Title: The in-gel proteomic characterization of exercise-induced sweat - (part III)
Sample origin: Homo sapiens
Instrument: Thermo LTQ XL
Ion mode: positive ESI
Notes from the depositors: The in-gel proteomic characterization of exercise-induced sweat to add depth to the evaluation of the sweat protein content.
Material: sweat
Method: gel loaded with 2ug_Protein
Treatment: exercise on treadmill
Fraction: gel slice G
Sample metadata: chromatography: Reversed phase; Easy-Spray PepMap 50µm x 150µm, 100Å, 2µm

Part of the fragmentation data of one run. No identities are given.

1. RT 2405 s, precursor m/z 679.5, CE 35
661.6 100
435.4 17
209.1 7
452.5 6
336.3 5
562.4 5
326.4 4
643.6 4
453.5 4
226.2 3

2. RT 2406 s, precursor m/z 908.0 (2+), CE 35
1037.6 100
760.4 21
1324.7 13
742.4 10
778.5 8
1150.8 8
699.4 8
673.2 6
1237.9 5
647.4 5

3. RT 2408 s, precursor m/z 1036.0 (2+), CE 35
1215.7 100
814.3 85
935.5 74
842.5 70
936.2 66
1401.8 55
1216.7 43
1018.5 42
1683.9 36
1004.3 35

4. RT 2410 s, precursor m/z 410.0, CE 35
232.0 100
266.0 97
350.0 60
265.1 49
186.0 32
200.0 31
264.0 27
392.1 16
391.1 14
184.0 14

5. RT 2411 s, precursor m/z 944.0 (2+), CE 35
802.5 100
926.9 83
986.6 77
884.5 73
689.5 72
1247.6 67
915.7 66
925.9 45
1133.8 45
1068.5 38

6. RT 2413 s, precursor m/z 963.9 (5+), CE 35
1204.2 100
903.4 22
1152.1 20
1203.5 9
1147.7 9
946.7 6
911.4 6
1171.9 4
1308.7 4
1076.5 4

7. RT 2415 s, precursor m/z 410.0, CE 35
232.0 100
266.0 89
350.0 62
265.1 49
186.0 33
392.1 28
264.0 28
200.0 28
391.1 17
184.0 13

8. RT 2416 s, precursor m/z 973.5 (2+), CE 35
913.6 100
1060.6 31
1015.5 30
802.7 20
914.6 18
1320.7 16
1033.6 13
868.5 13
1604.0 11
1173.7 10

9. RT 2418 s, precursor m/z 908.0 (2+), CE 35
1037.7 100
760.3 28
742.4 10
778.5 10
889.9 10
1324.8 9
1237.8 7
673.4 7
699.5 7
1150.8 6

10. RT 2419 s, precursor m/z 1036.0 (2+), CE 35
935.8 100
842.5 77
1215.6 69
814.1 60
1018.6 60
1401.8 33
1216.7 29
677.6 27
1017.4 20
1683.8 20

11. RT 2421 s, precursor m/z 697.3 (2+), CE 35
679.2 100
508.0 57
678.4 38
565.4 25
680.4 24
336.2 22
536.2 21
661.1 17
509.2 17
653.3 15

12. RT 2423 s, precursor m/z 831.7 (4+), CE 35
1001.9 100
818.4 66
758.5 55
780.3 47
814.1 46
819.0 45
773.3 42
813.2 33
759.5 30
1009.0 27

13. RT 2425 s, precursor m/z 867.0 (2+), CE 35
1134.9 100
835.5 55
848.9 52
1320.9 43
707.6 37
1453.7 37
948.7 36
847.9 33
849.7 25
1471.4 24

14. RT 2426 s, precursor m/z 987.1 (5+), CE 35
932.4 100
1242.6 79
1080.1 34
1201.2 33
1243.3 31
1207.6 24
967.9 21
927.7 19
928.3 14
1080.8 14

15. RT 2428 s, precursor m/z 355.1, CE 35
267.0 100
284.9 14
337.0 5
339.2 4
338.4 2
269.0 2
336.3 1

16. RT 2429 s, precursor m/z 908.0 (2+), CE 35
1037.7 100
760.4 24
1324.8 13
890.2 12
778.5 12
1150.7 8
673.4 8
742.3 7
1237.7 7
699.3 7

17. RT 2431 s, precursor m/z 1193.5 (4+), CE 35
1175.7 100
1372.3 89
1493.7 45
1175.1 29
1176.7 20
1318.0 19
1120.6 14
1158.7 13
1729.7 13
1384.7 12

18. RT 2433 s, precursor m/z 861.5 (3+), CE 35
757.3 100
919.7 58
1085.4 57
1199.8 53
814.2 47
1042.0 46
844.5 44
813.5 41
944.6 35
976.8 32

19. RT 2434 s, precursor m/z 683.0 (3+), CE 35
782.1 100
665.2 37
903.2 35
671.5 32
664.3 26
846.5 16
647.2 11
568.5 11
467.2 10
666.3 9

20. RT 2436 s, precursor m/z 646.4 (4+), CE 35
757.0 100
628.3 46
870.1 40
813.5 26
629.2 17
518.3 13
610.6 13
535.8 12
637.3 12
532.1 9

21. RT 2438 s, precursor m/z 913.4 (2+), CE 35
895.6 100
847.3 48
896.7 33
785.6 31
767.5 29
894.9 27
882.2 26
816.6 19
798.7 18
811.9 16

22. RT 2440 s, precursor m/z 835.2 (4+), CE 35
822.4 100
1008.9 85
765.5 76
758.5 55
780.4 52
759.5 48
803.1 47
817.7 40
932.7 33
1291.1 28

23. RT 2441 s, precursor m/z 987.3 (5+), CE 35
1242.7 100
932.3 57
1080.5 30
1201.1 18
1236.7 17
968.4 17
1013.6 17
967.6 16
1113.3 15
969.4 14

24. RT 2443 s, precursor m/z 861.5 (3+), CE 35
919.9 100
813.8 98
757.7 69
976.9 63
757.0 59
1085.8 59
1200.2 54
844.4 50
976.1 44
1199.4 44

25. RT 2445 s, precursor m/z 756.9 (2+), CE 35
738.4 100
944.6 59
739.4 33
744.6 30
569.4 25
1059.8 20
1237.8 19
1060.7 17
742.1 16
747.8 14

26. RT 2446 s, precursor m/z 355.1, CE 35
267.0 100
285.0 13
339.2 4
337.1 3
336.4 2
269.0 2
284.4 1

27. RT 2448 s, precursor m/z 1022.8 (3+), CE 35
1199.8 100
910.5 76
1063.3 60
1275.9 53
1247.7 36
984.3 31
689.4 25
1229.6 21
1051.6 20
911.2 18

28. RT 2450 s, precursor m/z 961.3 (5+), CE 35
1204.1 100
903.4 28
1148.8 15
1144.1 13
746.7 9
911.3 7
1148.2 7
1594.8 7
943.4 6
1139.8 5

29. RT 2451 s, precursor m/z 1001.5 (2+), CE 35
829.9 100
944.9 80
932.6 67
1045.6 57
1187.9 47
944.1 45
1046.7 35
758.5 32
845.5 28
983.9 28

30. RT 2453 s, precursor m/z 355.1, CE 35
267.0 100
284.9 18
337.0 5
339.0 4
269.0 2
336.2 2
